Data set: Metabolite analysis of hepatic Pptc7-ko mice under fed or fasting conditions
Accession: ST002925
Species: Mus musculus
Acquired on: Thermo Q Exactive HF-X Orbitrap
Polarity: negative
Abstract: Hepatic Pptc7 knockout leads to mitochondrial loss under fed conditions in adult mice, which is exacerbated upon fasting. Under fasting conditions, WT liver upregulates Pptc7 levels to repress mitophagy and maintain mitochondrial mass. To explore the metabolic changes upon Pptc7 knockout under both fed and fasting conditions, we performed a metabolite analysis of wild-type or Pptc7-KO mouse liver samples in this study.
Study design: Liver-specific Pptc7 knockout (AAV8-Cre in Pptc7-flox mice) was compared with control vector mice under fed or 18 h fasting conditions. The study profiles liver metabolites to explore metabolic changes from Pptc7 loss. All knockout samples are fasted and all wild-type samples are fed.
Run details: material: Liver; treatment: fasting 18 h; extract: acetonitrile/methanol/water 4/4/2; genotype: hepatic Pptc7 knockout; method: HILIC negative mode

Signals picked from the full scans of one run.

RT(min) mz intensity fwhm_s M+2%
22.14 590.7605 8.8e5 10 -
22.14 256.8687 7.0e5 16 -
22.14 371.9222 6.7e5 9 -
22.14 132.9533 5.7e5 21 -
22.14 650.7823 5.3e5 6 -
22.15 136.9902 2.3e6 6 -
22.15 196.9017 1.5e6 28 -
22.15 74.0237 6.3e5 114 -
22.16 116.9275 4.2e6 9 -
22.16 232.8569 1.1e6 5 -
22.16 156.9433 7.5e5 27 -
22.17 274.8797 4.9e6 24 -
22.17 392.8506 3.7e6 40 19
22.17 295.8871 3.3e6 21 -
22.17 370.9223 2.7e6 18 -
22.17 495.8276 1.8e6 19 -
22.17 513.8382 1.5e6 31 -
22.17 509.8123 1.4e6 10 -
22.17 214.9136 1.4e6 27 -
22.17 93.0084 1.3e6 28 -
22.17 512.7838 1.3e6 18 -
22.17 496.8248 1.2e6 31 -
22.17 454.8141 1.1e6 16 -
22.17 354.8542 1.1e6 18 -
22.17 166.0171 9.2e5 42 -
22.17 530.7939 6.8e5 14 -
22.17 436.8037 6.4e5 10 -
22.17 486.8019 6.1e5 19 -
22.17 232.9896 1.2e6 8 -
22.17 233.9775 8.0e5 24 -
22.17 253.2172 6.6e5 51 -
22.17 492.7995 6.2e5 9 -
22.17 292.9838 6.1e5 6 -
22.19 294.9497 9.0e5 18 -
22.20 276.9302 9.5e5 21 -
22.20 157.1225 7.6e5 53 -
22.21 232.6942 2.8e6 17 -
22.21 136.9902 2.2e6 7 -
22.21 233.1515 2.1e6 3 -
22.21 128.0343 1.9e6 89 -
22.21 310.5472 1.7e6 10 -
22.21 292.5671 1.4e6 10 -
22.21 275.8792 1.2e6 17 -
22.21 232.8598 1.1e6 7 -
22.21 452.8717 1.1e6 19 -
22.21 76.9690 1.1e6 18 -
22.21 155.1241 1.1e6 3 -
22.21 311.2520 1.0e6 3 -
22.21 472.8249 1.0e6 20 -
22.21 293.2115 9.8e5 3 -
22.21 140.9852 7.4e5 17 -
22.21 310.8022 6.6e5 7 -
22.21 154.9655 5.8e5 14 -
22.22 470.8277 4.4e6 29 -
22.22 436.8573 3.1e6 52 -
22.22 490.8020 1.9e6 16 -
22.22 373.8638 1.9e6 16 -
22.22 236.9179 1.1e6 27 -
22.22 485.2824 1.1e6 45 -
22.22 429.1977 9.0e5 28 -
22.22 628.7463 8.1e5 11 -
22.22 232.9854 7.4e5 4 -
22.22 650.7283 5.6e5 18 -
22.22 352.2233 5.4e5 25 -
22.22 633.7718 5.3e5 14 -
22.22 143.1068 5.3e5 56 -
22.23 171.1018 6.3e5 375 -
22.24 284.2674 3.2e6 52 -
22.28 154.8759 1.7e6 19 -
22.28 137.9855 1.3e6 19 -
22.28 75.0077 6.8e5 57 -
22.28 129.0547 6.7e5 56 -
22.28 155.1282 6.6e5 4 -
22.29 256.2360 5.0e6 59 -
22.29 124.0064 3.7e6 28 -
22.29 351.2206 2.5e6 38 -
22.29 281.2483 2.0e6 51 -
22.29 379.2520 1.5e6 42 -
22.29 101.0598 1.5e6 25 -
22.29 279.2326 8.3e5 64 -
22.29 457.2295 7.6e5 25 -
22.30 227.2013 8.9e5 53 -
22.30 232.9922 7.3e5 8 -
22.30 171.1383 7.2e5 28 -
22.31 85.0033 1.4e6 18 -
22.31 87.0077 9.2e5 54 -
22.33 124.0007 2.5e6 10 -
22.33 91.0291 9.7e5 10 -
22.33 136.9902 1.9e6 9 -
22.34 84.9501 3.7e6 56 -
22.34 73.0284 3.2e6 15 -
22.34 199.1698 1.8e6 53 -
22.34 269.2485 6.6e5 43 -
22.34 160.9106 6.4e5 79 -
22.36 135.9700 2.5e6 11 -
22.36 155.9460 1.1e6 47 -
22.36 140.9074 7.7e5 11 -
22.36 88.0393 8.6e5 78 -
22.36 232.8569 6.5e5 15 -
22.37 232.8604 7.3e5 18 -
22.37 241.2170 5.5e5 44 -
22.38 83.0240 5.6e5 57 -
22.39 101.0598 1.5e6 26 -
22.39 146.8495 6.7e5 24 -
22.40 137.9855 1.1e6 30 -
22.42 392.9051 2.7e6 58 -
22.43 124.0006 2.8e6 4 -
22.43 91.0291 9.8e5 3 -
22.45 129.0911 5.7e5 50 -
22.50 314.8732 2.4e6 57 -
22.50 374.8398 9.2e5 49 -
22.51 73.0284 3.2e6 15 -
22.51 248.9730 2.3e6 54 -
22.51 93.0084 1.4e6 14 -
22.51 162.9815 1.8e6 68 -
22.56 333.8835 5.4e5 57 -
22.58 76.9689 6.8e5 3 -
22.59 116.0244 1.6e6 12 -
22.59 111.0190 6.2e5 154 -
22.60 134.0462 1.6e6 22 -
22.61 375.8938 1.5e6 58 -
22.61 374.9482 5.9e5 37 -
22.62 93.0084 1.4e6 3 -
22.62 76.9689 6.1e5 25 -
22.63 365.2669 9.1e5 41 -
22.65 85.0033 1.6e6 29 -
22.67 116.0244 1.5e6 10 -
22.69 337.2359 1.2e6 45 -
22.69 376.8904 1.1e6 57 -
22.69 672.7640 5.4e5 26 -
22.70 294.8951 7.4e5 6 -
22.70 315.8725 5.4e5 56 -
22.75 114.9353 2.9e6 50 -
22.75 93.0084 1.5e6 8 -
22.75 91.0291 1.2e6 7 -
22.76 116.9275 4.5e6 36 -
22.76 332.8837 2.4e6 58 -
22.76 534.8204 9.2e5 37 -
22.76 119.9750 5.4e5 34 -
22.77 116.9334 1.3e6 49 -
22.82 148.9693 9.1e5 42 -
22.83 474.8536 2.1e6 37 -
22.83 336.9096 1.7e6 32 -
22.83 516.8099 1.3e6 37 -
22.83 91.0291 1.1e6 4 -
22.84 116.0244 1.7e6 3 -
22.84 254.9063 1.5e6 57 -
22.85 93.0084 1.4e6 6 -
22.87 232.6943 8.3e5 13 -
22.87 140.9076 8.1e5 13 -
22.87 146.8498 7.7e5 12 -
22.87 154.8760 6.9e5 13 -
22.88 594.7872 1.2e6 37 -
22.88 396.8762 8.1e5 25 -
22.88 475.8532 6.1e5 35 -
22.88 330.9016 5.6e5 45 -
22.89 223.0196 3.2e6 36 -
22.89 85.0033 1.3e6 5 -
22.89 162.9390 1.1e6 43 -
22.89 231.9431 6.3e5 37 -
22.91 276.9426 5.6e5 17 -
22.92 124.0006 3.5e6 34 -
22.92 254.9608 3.5e6 34 -
22.92 305.0229 2.2e6 25 -
22.92 414.8869 2.2e6 33 -
22.92 396.9305 1.5e6 18 -
22.92 116.0244 1.4e6 2 -
22.92 93.0084 1.3e6 7 -
22.92 316.9236 1.1e6 57 -
22.92 456.8430 1.0e6 25 -
22.92 146.9075 7.0e5 14 -
22.92 387.0260 6.4e5 13 -
22.92 217.0025 6.2e5 15 -
22.92 654.8081 5.9e5 25 -
22.92 317.9019 5.5e5 16 -
22.93 123.9011 1.0e6 17 -
22.93 140.9853 6.2e5 8 -
22.94 68.0131 1.1e6 83 -
22.94 209.9485 6.4e5 12 -
22.96 116.0244 1.6e6 5 -
22.96 85.0033 1.5e6 3 -
22.96 134.0462 1.4e6 2 -
22.96 116.9714 7.1e5 46 -
22.97 147.9621 6.1e5 37 -
22.98 91.0291 9.8e5 6 -
22.98 102.0186 6.4e5 24 -
22.99 134.0463 1.5e6 2 -
22.99 244.8968 1.3e6 12 -
